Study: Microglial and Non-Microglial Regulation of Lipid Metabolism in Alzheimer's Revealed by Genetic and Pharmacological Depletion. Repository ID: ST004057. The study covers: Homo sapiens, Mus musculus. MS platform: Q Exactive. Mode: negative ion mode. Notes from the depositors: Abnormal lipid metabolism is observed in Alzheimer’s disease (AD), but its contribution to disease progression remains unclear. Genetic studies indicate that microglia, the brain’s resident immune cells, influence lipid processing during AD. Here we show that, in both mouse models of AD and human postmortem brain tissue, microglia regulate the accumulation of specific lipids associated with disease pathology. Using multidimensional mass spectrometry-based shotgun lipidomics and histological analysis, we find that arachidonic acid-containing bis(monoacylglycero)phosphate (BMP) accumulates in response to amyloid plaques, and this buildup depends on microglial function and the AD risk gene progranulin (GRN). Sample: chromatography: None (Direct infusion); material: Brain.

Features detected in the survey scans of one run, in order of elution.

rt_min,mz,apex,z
2.90,808.678,6.3e4,-
2.90,776.495,5.3e4,-
2.91,834.575,7.1e4,-
2.91,684.471,6.9e4,-
2.91,760.581,6.0e4,-
2.93,660.951,7.0e4,-
2.93,877.668,6.0e4,-
2.95,851.492,5.0e4,-
2.96,780.408,7.3e4,-
2.96,858.654,6.7e4,-
2.96,879.497,5.0e4,-
2.97,752.941,6.6e4,-
2.97,848.563,5.6e4,-
2.97,565.366,5.5e4,-
2.97,877.623,5.0e4,-
2.98,720.856,6.2e4,-
2.98,560.451,6.0e4,-
2.99,898.484,7.1e4,-
2.99,987.916,6.4e4,-
3.00,655.504,6.9e4,-
3.01,815.722,7.4e4,-
3.01,626.524,7.0e4,-
3.01,758.565,6.8e4,-
3.01,888.932,5.8e4,-
3.01,604.476,5.3e4,-
3.02,751.425,7.4e4,-
3.02,807.569,6.9e4,-
3.02,504.954,5.9e4,-
3.03,847.502,6.4e4,-
3.03,776.495,6.1e4,-
3.05,823.540,7.0e4,-
3.07,537.265,7.1e4,-
3.07,772.580,6.5e4,-
3.07,802.955,5.0e4,-
3.08,730.561,7.2e4,-
3.08,779.477,7.1e4,-
3.08,866.500,7.0e4,-
3.08,809.562,7.0e4,-
3.08,955.926,6.0e4,-
3.08,855.933,5.9e4,-
3.08,867.662,5.7e4,-
3.08,568.264,5.1e4,-
3.09,874.603,6.7e4,-
3.09,802.494,5.9e4,-
3.10,625.941,7.4e4,-
3.10,599.525,7.0e4,-
3.10,858.654,6.9e4,-
3.10,654.556,5.6e4,-
3.11,895.577,6.1e4,-
3.11,718.530,7.2e4,-
3.11,741.499,6.6e4,-
3.11,565.366,5.9e4,-
3.12,936.915,7.0e4,-
3.12,504.954,5.5e4,-
3.13,732.550,7.2e4,-
3.13,879.496,6.5e4,-
3.14,820.539,7.2e4,-
3.15,702.541,6.4e4,-
3.16,912.456,6.5e4,-
3.16,888.931,6.2e4,-
3.16,800.561,6.2e4,-
3.16,838.536,5.7e4,-
3.17,805.471,6.0e4,-
3.17,848.562,5.9e4,-
3.18,681.500,7.4e4,-
3.18,710.947,7.0e4,-
3.18,643.444,7.0e4,-
3.18,641.524,6.8e4,-
3.18,918.926,6.5e4,-
3.18,808.678,6.5e4,-
3.18,852.934,5.5e4,-
3.19,818.579,5.4e4,-
3.20,877.668,6.0e4,-
3.20,571.494,5.8e4,-
3.21,910.548,7.4e4,-
3.21,849.593,6.7e4,-
3.22,889.668,6.0e4,-
3.22,851.609,5.7e4,-
3.23,597.426,7.0e4,-
3.23,760.581,6.7e4,-
3.23,884.470,6.0e4,-
3.23,856.496,5.3e4,-
3.25,855.520,7.5e4,-
3.25,746.407,7.3e4,-
3.25,834.575,6.7e4,-
3.25,747.432,5.6e4,-
3.26,845.606,7.4e4,-
3.26,903.601,6.8e4,-
3.26,686.950,6.7e4,-
3.26,851.522,5.7e4,-
3.27,510.377,6.3e4,-
3.27,955.926,6.2e4,-
3.28,808.678,7.5e4,-
3.28,751.425,7.0e4,-
3.28,809.562,7.0e4,-
3.28,851.609,6.4e4,-
3.28,895.483,5.9e4,-
3.28,660.445,5.7e4,2
3.29,849.593,6.7e4,-
3.30,571.494,7.1e4,-
3.31,806.498,6.8e4,-
3.34,680.571,6.4e4,-
3.34,823.539,6.4e4,-
3.34,820.539,6.1e4,-
3.34,591.399,5.5e4,-
3.35,626.525,7.3e4,-
3.35,944.506,6.5e4,-
3.37,832.498,7.0e4,-
3.38,889.668,6.5e4,-
3.38,946.577,6.4e4,-
3.38,732.551,6.3e4,-
3.38,955.927,7.4e4,-
3.38,652.948,7.0e4,-
3.38,988.839,6.4e4,-
3.38,599.525,6.0e4,-
3.39,689.481,7.1e4,-
3.39,560.400,5.4e4,-
3.41,855.933,7.0e4,-
3.41,893.617,6.5e4,-
3.42,845.542,6.8e4,-
3.42,898.504,6.4e4,-
3.43,702.541,6.8e4,-
3.44,800.562,6.9e4,-
3.45,772.580,7.5e4,-
3.45,654.556,6.5e4,-
3.45,577.260,6.5e4,-
3.45,834.574,7.5e4,-
3.46,809.588,7.5e4,-
3.46,510.377,6.2e4,-
3.46,732.550,5.5e4,-
3.46,898.484,5.0e4,-
3.49,590.497,7.0e4,-
3.49,544.369,6.3e4,-
3.49,870.617,6.0e4,-
3.50,856.495,6.9e4,-
3.50,693.441,6.8e4,-
3.50,560.400,5.8e4,-
3.50,878.517,5.7e4,-
3.50,760.581,5.0e4,-
3.51,751.425,6.7e4,-
3.51,758.566,6.3e4,-
3.51,608.949,5.5e4,-
3.52,597.426,6.9e4,-
3.53,670.939,6.2e4,-
3.53,955.927,4.8e4,-
3.54,786.498,6.8e4,-
3.54,826.430,5.2e4,-
3.55,877.623,7.3e4,-
3.55,974.782,6.9e4,-
3.55,641.945,6.7e4,-
3.55,610.448,6.2e4,-
3.55,834.575,6.1e4,-
3.55,900.935,6.0e4,-
3.55,794.504,6.0e4,-
3.56,738.957,6.2e4,-
3.57,903.601,6.8e4,-
3.57,815.722,6.8e4,-
3.58,893.617,7.1e4,-
3.58,805.471,7.2e4,-
3.58,872.633,7.0e4,-
3.59,654.556,7.4e4,-
3.59,569.129,7.2e4,-
3.59,846.616,6.8e4,-
3.59,552.955,6.5e4,-
3.59,852.524,5.2e4,-
3.61,660.951,6.8e4,-
3.62,936.934,6.6e4,-
3.62,760.483,6.4e4,-
3.62,856.497,6.3e4,-
3.63,849.593,6.0e4,-
3.64,558.952,5.9e4,-
3.65,730.562,6.4e4,-
3.65,974.782,6.3e4,-
3.65,783.567,5.6e4,-
3.65,741.500,5.1e4,-
3.67,772.582,4.7e4,-
3.69,809.587,7.4e4,-
3.70,794.946,6.0e4,-
3.71,786.927,6.9e4,-
3.71,680.571,6.9e4,-
3.71,776.494,6.4e4,-
3.71,670.939,6.0e4,-
3.72,591.400,7.3e4,-
3.72,537.265,7.0e4,-
3.72,758.931,6.7e4,-
3.72,606.886,6.5e4,-
3.72,888.931,6.2e4,-
3.73,560.400,6.8e4,-
3.73,936.915,6.1e4,-
3.74,923.608,5.5e4,-
3.76,912.457,5.8e4,-
3.78,855.933,7.3e4,-
3.78,565.366,5.6e4,-
3.79,823.540,5.6e4,-
3.79,918.926,7.2e4,-
3.79,935.941,7.0e4,-
3.79,848.563,7.0e4,-
3.79,849.593,5.1e4,-
3.80,641.524,7.4e4,-
3.80,702.540,7.2e4,-
